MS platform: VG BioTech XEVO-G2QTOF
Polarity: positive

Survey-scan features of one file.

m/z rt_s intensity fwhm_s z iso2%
158.011 45 7.0e2 2 - -
423.952 45 4.2e2 3 - -
470.904 45 4.1e2 1 - -
337.967 45 4.1e2 2 - -
912.846 45 4.0e2 1 - -
140.961 45 3.8e2 3 - -
696.866 45 3.7e2 1 - -
227.985 45 1.0e3 2 - -
614.889 45 7.0e2 1 1 -
585.894 45 6.3e2 1 - -
355.934 45 5.6e2 1 - -
315.955 45 5.2e2 3 - -
528.897 45 4.7e2 1 - -
699.883 45 4.2e2 1 - -
267.016 45 4.0e2 2 - -
867.845 45 3.9e2 2 - -
106.004 45 7.0e2 3 - -
725.866 45 4.2e2 2 - -
926.823 45 3.7e2 1 2 -
610.892 45 1.1e3 3 - -
413.871 45 7.7e2 2 - -
316.950 45 6.5e2 3 - -
272.945 45 4.9e2 1 - -
454.900 45 4.7e2 1 - -
240.916 45 4.1e2 2 - -
752.859 45 4.1e2 1 - -
538.887 45 3.9e2 3 - -
414.877 45 3.7e2 1 - -
82.537 45 1.1e3 4 - -
354.925 45 7.2e2 0 - -
297.944 45 6.9e2 2 - -
263.933 45 5.7e2 1 - -
698.874 45 4.3e2 2 - -
724.873 45 3.7e2 1 - -
450.903 45 1.1e3 2 - -
610.884 45 1.1e3 2 - -
243.000 45 9.1e2 1 - -
356.934 45 8.7e2 2 - -
298.939 45 7.6e2 2 - -
228.965 45 6.1e2 1 - -
611.904 45 5.1e2 1 - -
528.904 45 5.1e2 3 - -
267.013 45 4.2e2 1 - -
697.866 45 3.6e2 1 - -
82.014 46 1.1e3 3 - -
582.894 46 9.7e2 2 - -
497.911 46 9.5e2 3 - -
868.841 46 6.8e2 1 - -
451.911 46 6.2e2 1 - -
470.921 46 5.6e2 2 - -
870.837 46 5.0e2 1 1 -
756.865 46 4.7e2 1 1 -
840.848 46 3.9e2 2 - -
87.993 46 9.5e2 4 - -
585.883 46 5.0e2 1 - -
644.893 46 4.8e2 2 - -
316.955 46 3.9e2 1 - -
88.990 46 1.1e3 4 - -
266.014 46 4.2e2 2 - -
160.992 46 3.8e2 1 - -
354.933 46 1.0e3 1 - -
413.926 46 6.0e2 1 - -
94.545 46 4.3e2 2 - -
697.886 46 3.7e2 1 - -
610.901 46 5.9e2 1 - -
869.830 46 5.4e2 2 - -
496.893 46 5.3e2 1 - -
643.892 46 6.0e2 1 - -
355.939 46 4.2e2 1 - -
242.952 46 4.2e2 3 - -
498.914 46 8.2e2 1 - -
227.987 46 5.6e2 1 - -
265.023 46 4.6e2 1 - -
149.953 46 3.8e2 1 - -
413.867 46 4.1e2 1 - -
141.957 46 4.0e2 1 - -
288.961 46 4.8e2 1 - -
450.906 47 7.2e2 0 - -
386.931 47 6.2e2 1 - -
265.013 47 5.3e2 1 - -
452.896 47 4.7e2 1 - -
613.896 47 4.3e2 1 - -
146.165 47 1.0e3 1 - -
434.846 47 1.0e3 1 1 49
602.768 47 8.3e2 1 1 42
686.732 48 5.9e2 1 1 86
324.865 48 7.4e2 1 - -
742.669 48 6.1e2 1 - -
994.558 48 5.8e2 1 1 -
742.681 48 5.1e2 1 - -
910.611 48 3.7e2 1 - -
658.716 48 8.4e2 1 - -
908.595 48 5.9e2 1 - -
824.637 48 5.6e2 1 1 101
1078.503 48 4.6e2 1 1 -
993.552 48 3.8e2 1 - -
740.677 48 9.6e2 1 - -
1020.522 48 4.2e2 1 2 -
1134.472 48 4.0e2 1 - -
656.709 48 1.1e3 1 - -
794.604 48 8.2e2 1 - -
878.561 48 6.4e2 1 - -
189.159 49 6.1e2 2 - -
1105.480 49 4.3e2 1 - -
1089.474 49 7.4e2 1 - -
966.531 49 7.4e2 0 - -
1426.328 49 4.5e2 2 - -
526.762 49 6.6e2 2 - -
461.773 49 4.4e2 1 - -
1021.523 49 4.4e2 1 - -
1175.438 49 6.7e2 1 - -
1050.485 49 5.7e2 1 - -
1130.440 49 4.9e2 1 1 -
1131.488 49 4.6e2 1 - -
274.872 49 4.4e2 2 - -
1217.447 49 4.5e2 1 1 -
1427.309 49 4.1e2 1 - -
1131.955 49 4.0e2 1 - -
1298.374 49 7.5e2 2 1 -
1088.491 49 5.1e2 1 - -
1344.377 49 3.6e2 1 - -
1174.438 49 1.1e3 2 - -
921.557 49 1.1e3 2 1 -
210.883 49 7.5e2 1 - -
1217.406 49 6.5e2 1 - -
1172.437 49 4.6e2 1 - -
1175.940 49 4.5e2 1 2 -
1048.004 49 4.2e2 1 - -
1088.973 49 3.9e2 1 1 -
442.796 49 3.8e2 3 - -
1468.302 49 8.6e2 1 1 92
1214.423 49 8.6e2 1 1 -
1382.337 49 6.4e2 1 1 -
630.692 49 5.8e2 1 - -
1006.010 49 4.3e2 1 - -
1007.030 49 3.8e2 1 - -
1258.435 49 3.8e2 1 - -
1130.462 49 1.1e3 2 1 -
1134.447 49 8.7e2 1 - -
714.649 49 6.0e2 1 - -
1216.928 49 3.8e2 2 - -
1341.341 49 3.7e2 1 - -
1173.447 50 1.0e3 1 - -
1384.337 50 9.7e2 2 1 81
1342.357 50 9.1e2 1 1 -
1301.394 50 7.4e2 1 - -
1214.444 50 7.1e2 1 - -
920.558 50 6.4e2 2 - -
1299.363 50 5.1e2 1 - -
1384.379 50 5.1e2 1 - -
964.028 50 4.1e2 1 - -
1257.379 50 4.0e2 1 - -
1258.402 50 8.6e2 1 1 -
1218.411 50 6.7e2 2 - -
1004.505 50 6.2e2 2 - -
1088.475 50 5.8e2 1 - -
882.572 50 8.9e2 1 1 -
1049.509 50 8.8e2 2 - -
1257.417 50 7.9e2 1 - -
1469.300 50 6.6e2 2 - -
1004.522 50 5.9e2 1 - -
879.590 50 4.4e2 1 - -
274.875 50 4.3e2 1 - -
1260.378 50 4.0e2 1 1 -
1175.440 50 9.6e2 1 - -
1214.410 50 6.5e2 1 - -
712.637 50 5.9e2 1 - -
1092.477 50 4.6e2 2 1 -
548.711 50 4.5e2 1 - -
1136.447 50 3.8e2 1 1 -
798.604 50 6.2e2 0 - -
1050.475 50 6.0e2 1 - -
968.504 50 5.9e2 1 - -
1177.419 50 4.8e2 1 - -
800.597 50 4.5e2 1 - -
1008.487 50 4.3e2 1 - -
380.765 50 9.0e2 1 - -
800.576 50 5.8e2 1 - -
718.610 50 5.3e2 1 - -
884.547 50 5.2e2 1 - -
550.689 50 3.7e2 1 - -
548.695 50 8.2e2 1 - -
382.768 50 5.0e2 1 - -
634.654 50 4.9e2 1 - -
216.049 50 4.4e2 1 - -
349.884 50 4.2e2 1 - -
296.807 50 1.1e3 1 - -
534.705 50 7.5e2 1 - -
532.711 50 6.6e2 1 - -
464.723 50 4.4e2 2 - -
174.129 50 3.7e2 1 - -
247.913 51 8.9e2 1 - -
331.873 51 7.7e2 1 - -
583.759 51 4.2e2 1 - -
382.757 51 3.9e2 1 - -
181.961 51 8.7e2 1 - -
251.032 51 5.5e2 1 - -
177.090 51 4.1e2 1 - -
165.966 51 5.2e2 1 - -
141.055 51 4.5e2 1 - -
